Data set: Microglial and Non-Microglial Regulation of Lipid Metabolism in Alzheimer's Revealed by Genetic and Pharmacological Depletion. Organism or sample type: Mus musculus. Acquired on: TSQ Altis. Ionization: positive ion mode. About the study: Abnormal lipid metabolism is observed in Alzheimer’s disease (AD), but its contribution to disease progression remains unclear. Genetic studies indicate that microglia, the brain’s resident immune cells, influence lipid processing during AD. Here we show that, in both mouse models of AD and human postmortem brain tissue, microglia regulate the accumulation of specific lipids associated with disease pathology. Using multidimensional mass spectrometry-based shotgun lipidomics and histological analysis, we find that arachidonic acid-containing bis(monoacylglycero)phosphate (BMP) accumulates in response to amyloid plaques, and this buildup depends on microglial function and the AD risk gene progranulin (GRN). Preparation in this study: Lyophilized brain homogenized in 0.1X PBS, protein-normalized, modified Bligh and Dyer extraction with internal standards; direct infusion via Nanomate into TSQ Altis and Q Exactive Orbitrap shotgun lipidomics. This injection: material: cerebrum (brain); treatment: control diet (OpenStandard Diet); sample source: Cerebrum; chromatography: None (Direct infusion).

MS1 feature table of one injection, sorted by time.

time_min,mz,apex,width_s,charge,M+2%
5.09,638.3,2.1e5,250,-,-
5.09,984.1,2.1e5,7,-,-
5.09,875.9,2.0e5,7,-,-
5.09,978.2,1.8e5,249,-,-
5.10,821.8,4.7e5,8,-,-
5.10,613.7,4.3e5,248,-,-
5.10,729.2,3.2e5,9,-,-
5.10,677.3,2.9e5,265,-,-
5.10,937.5,2.0e5,6,-,-
5.10,994.8,2.0e5,20,-,-
5.10,664.3,1.9e5,251,-,-
5.10,917.4,1.9e5,250,-,-
5.10,918.2,1.9e5,247,-,-
5.10,686.1,1.8e5,8,-,-
5.10,986.6,1.8e5,249,-,-
5.10,665.9,1.8e5,251,-,-
5.12,715.6,5.7e5,292,-,-
5.12,991.4,2.9e5,252,-,-
5.12,880.6,2.8e5,14,-,-
5.12,990.6,2.3e5,253,-,-
5.12,906.9,2.1e5,251,-,-
5.12,933.3,1.8e5,6,-,-
5.12,875.1,1.7e5,248,-,-
5.13,845.6,4.3e5,77,-,-
5.13,649.3,2.9e5,6,-,-
5.13,877.5,2.6e5,257,-,-
5.13,958.3,2.0e5,248,-,-
5.14,744.5,3.2e5,252,-,-
5.14,945.5,2.9e5,253,-,-
5.14,719.3,2.7e5,9,-,-
5.16,907.8,5.3e5,252,-,-
5.16,634.5,3.8e5,251,-,-
5.16,711.8,2.9e5,6,-,-
5.16,929.8,2.8e5,257,-,-
5.16,926.6,2.4e5,253,-,-
5.16,970.6,2.4e5,10,-,-
5.16,998.5,2.0e5,6,-,-
5.16,961.2,1.9e5,11,-,-
5.17,856.5,3.0e5,9,-,-
5.17,667.3,2.5e5,268,-,-
5.17,921.3,2.3e5,257,-,-
5.17,980.3,2.2e5,12,-,-
5.18,971.5,3.7e5,9,-,-
5.18,973.8,3.1e5,42,-,-
5.18,609.2,2.6e5,257,-,-
5.18,955.9,2.1e5,6,-,-
5.18,919.6,1.9e5,6,-,-
5.20,779.6,7.0e5,263,-,-
5.20,644.5,4.2e5,302,-,-
5.20,871.7,3.3e5,257,-,-
5.20,936.8,3.1e5,262,-,-
5.20,640.4,3.0e5,270,-,-
5.20,890.7,3.0e5,262,-,-
5.20,953.4,2.1e5,6,-,-
5.20,977.4,1.4e5,4,-,-
5.21,913.8,1.0e6,36,-,-
5.21,975.9,2.3e5,259,-,-
5.21,948.7,2.2e5,257,-,-
5.21,606.6,2.2e5,9,-,-
5.21,923.1,2.1e5,43,-,-
5.22,749.1,3.5e5,8,-,-
5.22,651.8,2.8e5,10,-,-
5.22,901.3,2.5e5,14,-,-
5.22,969.3,2.2e5,6,-,-
5.22,950.5,2.0e5,13,-,-
5.22,909.2,1.7e5,10,-,-
5.24,878.5,4.6e5,4,-,-
5.24,927.6,2.5e5,10,-,-
5.24,931.3,2.2e5,14,-,-
5.24,943.0,2.2e5,6,-,-
5.24,726.1,2.1e5,6,-,-
5.25,863.7,8.1e5,15,1,-
5.25,690.3,3.4e5,7,-,-
5.25,964.6,2.5e5,268,-,-
5.25,966.2,2.5e5,14,-,-
5.25,932.4,2.1e5,39,-,-
5.26,929.6,4.5e5,4,-,-
5.26,618.1,3.2e5,5,-,-
5.26,666.3,2.1e5,269,-,-
5.26,933.1,2.0e5,30,-,-
5.26,979.0,1.9e5,16,-,-
5.28,909.8,5.9e5,10,1,-
5.28,749.4,5.5e5,27,-,-
5.28,626.4,3.2e5,286,-,-
5.28,622.4,3.0e5,27,-,-
5.28,920.7,2.6e5,34,-,-
5.28,939.5,2.5e5,5,-,-
5.28,995.7,2.0e5,6,-,-
5.28,662.9,1.9e5,10,-,-
5.29,900.7,5.3e5,44,1,-
5.29,639.5,3.9e5,20,-,-
5.29,637.3,3.4e5,281,-,-
5.29,954.8,2.5e5,24,-,-
5.29,992.8,2.5e5,26,-,-
5.29,986.8,2.2e5,16,1,-
5.29,699.0,1.7e5,8,-,-
5.30,886.8,4.6e5,8,-,-
5.30,942.7,4.0e5,20,1,-
5.30,904.7,3.8e5,274,-,-
5.30,880.3,2.4e5,6,-,-
5.30,975.3,2.1e5,16,-,-
5.30,974.1,2.1e5,9,-,-
5.32,730.6,6.3e5,263,-,-
5.32,853.7,4.7e5,294,-,-
5.32,948.6,3.6e5,4,-,-
5.32,625.7,3.4e5,6,-,-
5.32,749.1,3.0e5,7,-,-
5.32,957.4,2.1e5,19,-,-
5.32,967.1,2.1e5,26,-,-
5.32,706.3,2.0e5,4,-,-
5.33,651.4,4.0e5,69,-,-
5.33,902.1,3.0e5,6,-,-
5.33,916.6,2.7e5,20,1,-
5.33,968.7,2.5e5,33,-,-
5.33,965.8,2.4e5,261,-,-
5.33,912.4,2.4e5,3,-,-
5.33,984.6,2.3e5,273,-,-
5.33,919.8,2.2e5,8,-,-
5.33,979.7,2.1e5,9,-,-
5.33,877.1,2.1e5,9,-,-
5.33,959.3,2.0e5,23,-,-
5.33,994.4,1.9e5,23,-,-
5.34,713.6,4.1e5,287,-,-
5.34,712.5,3.7e5,309,-,-
5.34,921.7,3.5e5,24,1,-
5.34,621.3,3.4e5,286,-,-
5.34,881.2,2.9e5,14,-,-
5.34,961.6,2.3e5,38,-,-
5.34,925.4,2.3e5,5,-,-
5.34,960.3,2.0e5,10,-,-
5.34,973.4,1.9e5,10,-,-
5.34,678.7,1.6e5,6,-,-
5.36,943.7,3.2e5,23,-,-
5.36,874.9,2.2e5,6,-,-
5.37,777.6,5.6e5,30,-,-
5.37,926.4,3.4e5,11,-,-
5.37,875.7,2.9e5,41,-,-
5.37,927.1,2.8e5,9,-,-
5.38,673.1,4.1e5,6,-,-
5.38,624.5,3.9e5,39,-,-
5.38,985.6,3.3e5,11,-,-
5.38,984.9,3.0e5,14,1,-
5.38,953.8,2.5e5,267,-,-
5.38,650.8,1.6e5,7,-,-
5.38,976.1,1.3e5,6,-,-
5.40,623.4,4.0e5,30,-,-
5.40,957.8,2.5e5,22,-,-
5.40,665.5,2.5e5,293,-,-
5.41,617.4,7.4e5,282,-,-
5.41,691.1,3.0e5,10,-,-
5.41,917.8,2.6e5,22,-,-
5.41,974.8,2.5e5,21,-,-
5.41,863.1,2.2e5,6,-,-
5.42,625.5,8.4e5,5,-,-
5.42,895.4,5.0e5,9,-,-
5.42,877.7,3.3e5,26,-,-
5.42,876.6,3.0e5,51,-,-
5.42,963.7,2.8e5,19,-,-
5.42,938.6,2.6e5,8,-,-
5.42,890.3,2.3e5,6,-,-
5.42,982.2,2.2e5,17,-,-
5.44,642.5,4.1e5,17,-,-
5.44,861.8,3.3e5,6,-,-
5.44,639.7,3.1e5,6,-,-
5.44,729.2,3.0e5,18,-,-
5.44,621.7,2.3e5,16,-,-
5.44,991.3,2.0e5,22,-,-
5.44,980.2,2.0e5,12,-,-
5.45,699.4,3.7e5,6,-,-
5.45,971.8,3.4e5,38,-,-
5.45,953.5,2.3e5,11,1,-
5.45,945.3,2.2e5,6,-,-
5.46,935.6,3.9e5,9,-,-
5.46,732.8,2.6e5,6,-,-
5.46,929.0,2.1e5,13,-,-
5.48,947.7,4.4e5,10,-,-
5.48,974.5,2.6e5,279,-,-
5.48,998.1,2.5e5,7,-,-
5.48,919.6,2.2e5,12,-,-
5.48,996.1,2.2e5,277,-,-
5.48,609.7,1.9e5,12,-,-
5.48,943.2,1.7e5,5,-,-
5.49,617.6,6.5e5,4,-,-
5.49,969.8,3.8e5,35,-,-
5.49,972.8,3.0e5,291,-,-
5.49,905.9,2.9e5,8,-,-
5.49,684.5,2.8e5,289,-,-
5.49,875.3,2.3e5,21,-,-
5.49,955.4,2.2e5,30,-,-
5.49,620.1,1.8e5,14,-,-
5.50,915.8,4.8e5,39,-,-
5.50,727.8,3.7e5,5,-,-
5.50,852.0,3.5e5,6,-,-
5.50,892.1,2.8e5,8,-,-
5.50,949.5,2.8e5,13,-,-
5.50,981.5,2.5e5,18,-,-
5.50,990.7,2.4e5,53,-,-
5.50,698.9,1.9e5,8,-,-
5.50,995.3,1.9e5,12,-,-
5.50,909.2,1.6e5,11,-,-
